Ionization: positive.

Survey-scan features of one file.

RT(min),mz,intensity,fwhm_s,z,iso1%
10.61,723.376,2.9e1,4,-,-
10.61,279.222,2.6e1,5,-,-
10.61,573.200,1.7e1,4,-,-
10.61,634.245,1.5e1,5,-,-
10.62,1042.428,7.5e1,3,2,90
10.62,733.245,6.9e1,5,-,-
10.62,715.279,5.7e1,4,-,-
10.62,366.130,5.3e1,10,2,52
10.62,633.230,5.2e1,5,-,-
10.62,1407.541,4.9e1,4,-,-
10.62,367.633,4.8e1,8,-,-
10.62,709.391,4.5e1,6,-,-
10.62,703.291,3.8e1,3,-,-
10.62,569.210,3.7e1,4,-,-
10.62,1381.596,3.5e1,3,-,-
10.62,1409.540,3.3e1,3,-,-
10.62,668.308,2.6e1,4,-,-
10.62,269.165,2.2e1,6,-,-
10.62,726.240,1.9e1,6,-,-
10.63,243.210,7.3e1,6,-,-
10.63,722.384,6.6e1,2,-,-
10.63,368.132,6.4e1,3,2,47
10.63,673.262,6.4e1,5,-,-
10.63,707.781,4.2e1,4,-,-
10.63,309.197,2.7e1,9,-,-
10.63,568.200,2.6e1,4,-,-
10.63,315.187,1.7e1,5,-,-
10.64,595.247,6.0e1,2,-,-
10.65,577.248,3.2e1,4,-,-
10.65,604.752,1.5e1,2,-,-
10.65,468.286,6.8e1,5,-,-
10.65,617.214,3.5e1,4,-,-
10.69,100.512,2.5e1,7,-,-
10.69,410.175,2.2e1,4,-,-
10.70,458.242,5.6e1,3,-,-
10.70,111.988,1.7e1,15,-,-
10.70,370.146,1.6e1,5,-,-
10.71,186.961,3.3e1,9,-,-
10.71,128.957,3.0e1,12,-,-
10.71,993.505,2.5e1,5,-,-
10.71,115.967,2.0e1,5,-,-
10.71,498.224,6.0e1,4,1,25
10.71,469.115,3.6e1,4,1,22
10.72,275.191,8.3e1,6,-,-
10.73,141.961,3.8e1,4,-,-
10.73,184.989,1.9e1,6,-,-
10.73,113.019,1.5e1,9,-,-
10.75,617.204,3.8e1,6,-,-
10.75,286.106,1.8e1,5,-,-
10.75,572.187,1.6e1,5,-,-
10.76,452.216,8.1e1,4,-,-
10.76,286.615,5.0e1,4,-,-
10.76,574.216,2.2e1,3,-,-
10.76,546.750,2.0e1,4,-,-
10.76,412.191,5.1e1,7,-,-
10.76,287.616,2.2e1,5,-,-
10.77,143.963,2.1e1,2,-,-
10.78,130.013,2.2e1,6,-,-
10.79,115.970,3.1e1,3,-,-
10.79,111.526,2.1e1,18,-,-
10.80,139.991,4.1e1,9,-,-
10.80,186.961,3.6e1,5,-,-
10.81,140.999,1.6e1,8,-,-
10.82,158.962,8.0e1,13,-,-
10.82,110.023,3.2e1,41,-,-
10.82,186.955,3.0e1,6,-,-
10.82,111.522,2.4e1,9,-,-
10.84,113.969,4.5e1,40,-,-
10.84,130.973,2.6e1,10,-,-
10.84,490.252,1.9e1,4,-,-
10.86,128.955,3.3e1,13,-,-
10.87,115.974,1.6e1,4,-,-
10.90,130.012,1.6e1,11,-,-
10.92,353.252,2.2e1,4,-,-
10.93,259.199,1.9e1,3,-,-
10.93,141.962,4.0e1,10,-,-
10.95,520.230,2.4e1,3,-,-
10.96,1357.974,1.7e1,4,-,-
10.96,349.135,1.6e1,4,-,-
10.97,1016.467,2.3e1,8,-,-
10.99,351.132,7.6e1,4,-,-
10.99,333.120,5.0e1,7,-,-
10.99,353.131,3.0e1,4,-,-
10.99,607.298,2.7e1,5,-,-
10.99,1016.456,2.3e1,3,-,-
10.99,100.515,1.9e1,3,-,-
10.99,646.328,1.7e1,5,-,-
11.00,279.209,6.4e1,4,-,-
11.00,335.248,3.5e1,3,-,-
11.00,135.124,1.6e1,6,-,-
11.01,617.223,3.6e1,4,-,-
11.01,130.969,2.3e1,6,-,-
11.01,111.987,1.6e1,5,-,-
11.02,184.982,2.9e1,8,-,-
11.02,158.005,2.3e1,6,-,-
11.03,115.969,1.8e1,4,-,-
11.05,527.201,5.7e1,3,1,39
11.05,128.952,2.4e1,4,-,-
11.05,488.236,1.5e1,4,-,-
11.06,494.297,4.3e1,5,-,-
11.07,139.994,3.9e1,7,-,-
11.07,430.869,2.5e1,5,-,-
11.09,186.960,3.5e1,8,-,-
11.09,143.963,2.5e1,10,-,-
11.09,701.323,3.2e1,4,-,-
11.10,130.973,2.4e1,7,-,-
11.10,355.269,2.0e1,3,-,-
11.12,561.132,2.0e1,7,-,-
11.13,158.963,6.7e1,26,-,-
11.13,558.136,3.7e1,6,-,-
11.14,487.221,8.3e1,5,-,-
11.14,128.956,3.2e1,10,-,-
11.14,1009.419,2.3e1,5,-,-
11.15,561.140,3.0e1,4,-,-
11.15,982.468,2.9e1,5,1,70
11.15,461.158,1.5e1,4,-,-
11.16,469.203,4.8e1,4,-,-
11.16,559.135,3.5e1,3,-,-
11.16,495.306,1.8e1,3,-,-
11.17,335.238,2.0e1,5,-,-
11.17,982.225,1.5e1,5,-,-
11.18,500.258,2.2e1,5,-,-
11.19,130.970,2.4e1,7,-,-
11.19,115.969,2.3e1,10,-,-
11.22,634.164,1.8e1,3,-,-
11.24,1018.454,2.0e1,5,-,-
11.24,479.952,1.8e1,2,-,-
11.25,240.094,2.8e1,4,-,-
11.25,997.534,2.4e1,6,-,-
11.25,1357.974,1.8e1,8,-,-
11.26,1352.969,3.3e1,7,-,-
11.26,1014.469,3.0e1,7,2,84
11.26,1019.221,1.5e1,7,-,-
11.27,1352.296,4.2e1,4,-,-
11.28,412.186,5.7e1,5,-,-
11.28,1014.729,4.0e1,5,-,-
11.28,620.220,2.5e1,5,-,-
11.28,502.310,2.0e1,4,-,-
11.29,452.223,8.1e1,5,-,-
11.29,1352.608,3.4e1,3,-,-
11.29,1057.548,2.4e1,3,-,-
11.29,128.959,2.3e1,5,-,-
11.29,1018.952,2.2e1,6,-,-
11.29,337.157,1.6e1,5,-,-
11.31,619.213,2.5e1,6,-,-
11.31,413.195,1.6e1,5,-,-
11.31,632.157,6.2e1,5,-,-
11.31,601.228,6.0e1,9,-,-
11.31,596.267,5.0e1,7,-,-
11.31,637.156,4.2e1,7,-,-
11.31,186.960,3.7e1,6,-,-
11.31,562.241,2.5e1,5,-,-
11.31,545.245,1.6e1,3,-,-
11.33,158.004,2.4e1,5,-,-
11.33,535.196,2.2e1,4,-,-
11.33,495.154,1.5e1,3,-,-
11.34,113.972,3.4e1,5,-,-
11.34,128.955,2.4e1,11,-,-
11.34,130.974,1.9e1,9,-,-
11.35,141.963,3.6e1,8,-,-
11.35,130.970,2.3e1,5,-,-
11.36,139.992,3.9e1,14,-,-
11.36,113.019,1.6e1,14,-,-
11.37,569.198,2.8e1,4,-,-
11.37,515.283,2.6e1,3,-,-
11.37,559.142,3.2e1,4,-,-
11.37,406.161,1.5e1,3,-,-
11.38,547.340,3.1e1,3,-,-
11.38,732.254,3.0e1,4,-,-
11.38,431.173,2.2e1,3,-,-
11.38,499.292,1.6e1,6,-,-
11.39,261.214,7.3e1,8,-,-
11.39,1051.534,6.7e1,4,-,-
11.39,560.338,6.6e1,5,-,-
11.39,1026.438,2.8e1,3,-,-
11.39,579.231,2.7e1,2,-,-
11.39,143.967,2.3e1,9,-,-
11.39,243.210,2.2e1,4,-,-
11.40,524.242,3.0e1,4,-,-
11.40,573.184,2.1e1,4,-,-
11.41,696.368,5.8e1,8,1,34
11.41,110.025,1.9e1,6,-,-
11.41,338.262,1.9e1,3,-,-
11.42,1156.555,2.3e1,4,-,-
11.43,561.141,5.2e1,7,-,-
11.44,479.838,3.0e1,4,-,-
11.44,217.196,1.5e1,5,-,-
11.45,229.045,5.3e1,9,-,-
11.46,529.220,7.4e1,7,-,-
11.46,559.149,5.4e1,5,-,-
11.46,534.178,3.9e1,6,-,-
11.46,281.080,2.0e1,5,-,-
11.47,506.239,3.7e1,8,-,-
11.47,560.140,3.3e1,3,-,-
11.47,1031.409,3.2e1,5,-,-
11.48,1038.380,5.1e1,5,-,-
11.48,563.149,3.5e1,4,-,-
11.48,1004.438,3.3e1,6,-,-
11.48,1036.384,3.2e1,7,-,-
11.48,413.195,3.0e1,5,-,-
